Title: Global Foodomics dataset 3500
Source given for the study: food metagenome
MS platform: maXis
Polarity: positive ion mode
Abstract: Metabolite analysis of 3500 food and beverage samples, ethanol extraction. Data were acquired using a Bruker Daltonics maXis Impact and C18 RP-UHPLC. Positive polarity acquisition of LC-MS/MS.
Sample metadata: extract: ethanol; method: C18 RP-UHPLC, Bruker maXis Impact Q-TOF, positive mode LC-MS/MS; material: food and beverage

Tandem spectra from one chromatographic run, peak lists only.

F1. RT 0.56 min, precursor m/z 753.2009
130.162 4
162.055 68
163.057 9
164.033 8
187.059 4
188.034 100
189.036 18
206.045 62
207.049 11
224.054 11
332.078 41
333.086 10
350.087 28
351.090 8
368.094 7

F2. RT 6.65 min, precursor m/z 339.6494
154.936 5
337.177 100

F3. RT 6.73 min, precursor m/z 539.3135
86.098 11
95.087 4
104.107 12
123.116 3
146.981 100
175.145 3
181.024 4
184.074 7
203.044 3
212.052 4
240.097 14
263.237 5
337.206 6
337.273 72
338.278 15
359.256 5
371.179 5
473.194 7
483.248 56
484.249 9
502.261 3
539.314 7

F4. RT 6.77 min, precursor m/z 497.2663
120.967 4
136.929 4
154.943 3
184.071 3
192.957 5
195.001 9
210.967 7
228.980 4
319.195 8
337.206 13
337.274 32
338.208 3
338.275 4
377.266 6
439.222 7
455.187 42
456.191 9
457.233 75
458.237 10
473.197 100
474.201 20
475.200 4

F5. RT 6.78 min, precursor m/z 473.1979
81.071 3
95.087 8
98.986 3
107.086 3
109.100 4
136.930 9
147.118 5
154.943 6
155.011 7
161.132 4
172.953 3
192.954 3
210.968 3
228.978 3
263.237 5
306.280 33
319.195 4
319.266 3
337.206 5
337.273 100
455.185 5
473.199 16

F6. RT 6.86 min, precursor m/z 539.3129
86.096 4
104.108 38
105.109 2
125.000 3
146.982 21
180.960 3
184.074 6
240.103 3
337.205 3
337.272 18
449.203 4
455.190 6
473.198 6
474.203 3
483.247 100
484.247 16
499.214 3
502.329 11
503.328 2
510.274 4
537.305 25
539.308 5

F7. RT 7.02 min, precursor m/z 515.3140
86.098 5
104.108 40
146.982 18
162.947 3
180.957 2
184.073 6
240.099 3
313.273 25
314.276 3
415.222 3
449.198 3
459.248 100
460.252 14
478.262 3
478.330 12
479.332 3
485.776 4
486.278 2
515.313 6

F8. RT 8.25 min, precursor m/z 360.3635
91.056 54
92.059 2
268.301 97
269.303 20
360.364 100

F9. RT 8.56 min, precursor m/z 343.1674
134.986 8
145.007 4
146.980 5
149.001 7
150.010 5
159.023 8
161.021 5
163.019 10
187.049 6
215.084 10
227.082 6
241.100 4
297.164 100
298.167 15
299.163 56
319.189 8
325.159 31
326.162 10
327.152 6
337.206 9
343.168 28

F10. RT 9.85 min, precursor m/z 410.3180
81.071 4
95.087 7
109.102 4
123.081 4
123.119 4
135.080 4
135.116 4
149.133 4
150.068 13
151.075 100
152.080 14
163.074 4
163.148 4
177.091 6
189.091 17
191.106 22
192.112 3
203.106 10
205.123 6
206.129 4
217.121 3
218.129 4

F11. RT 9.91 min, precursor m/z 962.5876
681.348 6
682.345 2
683.356 6
684.367 2
799.530 1
962.588 100

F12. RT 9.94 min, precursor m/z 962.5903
681.347 15
683.366 5
962.590 100

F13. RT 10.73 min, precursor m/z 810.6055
184.073 4
810.609 100

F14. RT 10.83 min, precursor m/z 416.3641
80.948 3
122.074 3
123.081 3
149.096 2
150.067 32
151.075 100
152.080 14
163.072 3
177.092 4
191.106 15
192.110 4
205.122 4
416.365 23

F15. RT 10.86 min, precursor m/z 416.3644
80.949 6
121.063 4
123.082 6
135.083 4
150.068 24
151.076 100
152.082 11
163.076 7
177.088 9
191.107 21
192.111 3
205.126 4
416.364 20

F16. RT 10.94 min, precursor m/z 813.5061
299.062 2
533.272 8
557.268 12
558.274 3
645.542 12
646.560 6
795.503 2
813.510 100

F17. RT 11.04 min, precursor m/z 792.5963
482.309 1
792.595 100

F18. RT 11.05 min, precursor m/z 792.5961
791.533 3
792.594 100

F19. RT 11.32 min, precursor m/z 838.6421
216.925 3
838.639 100

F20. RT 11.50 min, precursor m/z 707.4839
90.978 3
325.213 4
639.495 100
640.500 48
641.500 11

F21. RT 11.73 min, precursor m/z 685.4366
685.434 100

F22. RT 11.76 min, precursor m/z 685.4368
685.435 100

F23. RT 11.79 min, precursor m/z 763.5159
101.072 100
102.077 6
164.009 13
599.497 6
621.475 12
622.485 5
719.450 5
725.374 9

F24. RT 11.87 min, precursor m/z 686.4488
681.893 4
686.449 100

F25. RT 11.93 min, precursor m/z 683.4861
90.979 4
615.495 100
616.496 44
617.500 5

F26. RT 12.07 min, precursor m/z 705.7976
365.150 5
641.511 100
642.512 27
690.123 6
690.461 8
705.797 90

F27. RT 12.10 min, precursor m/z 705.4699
641.510 100
642.517 21
690.140 5
705.466 40

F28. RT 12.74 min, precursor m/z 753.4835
158.963 8
339.294 5
367.166 25
368.174 7
369.163 13
441.204 5
617.508 100
618.515 43
619.519 8
705.447 14
706.449 8
707.435 12
708.454 5

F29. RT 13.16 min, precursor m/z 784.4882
90.977 3
125.000 2
146.981 17
167.980 5
184.073 100
185.074 6
185.989 4
226.951 21
325.209 3
362.923 3
439.223 9
504.243 13
577.512 5
578.535 5
599.505 7
600.502 4
723.488 10
724.499 5
782.568 17
784.484 75

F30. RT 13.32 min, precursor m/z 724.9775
582.015 9
602.023 4
637.962 2
661.953 2
681.959 9
682.953 2
683.956 7
701.961 100
702.964 16
703.958 45
704.958 5
711.956 30
712.957 3
713.952 13
714.957 2
724.978 6

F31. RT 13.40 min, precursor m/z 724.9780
582.014 6
602.021 5
622.025 2
637.946 3
681.957 9
682.963 3
683.954 4
701.961 100
702.961 12
703.959 37
704.951 5
711.953 21
712.961 5
713.955 11
724.978 9

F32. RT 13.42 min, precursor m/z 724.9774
540.994 2
582.021 9
602.023 7
622.026 2
637.951 2
663.943 2
681.957 13
683.950 7
701.961 100
702.962 13
703.960 32
704.965 6
711.953 28
712.961 3
713.956 12
714.961 2
724.977 6
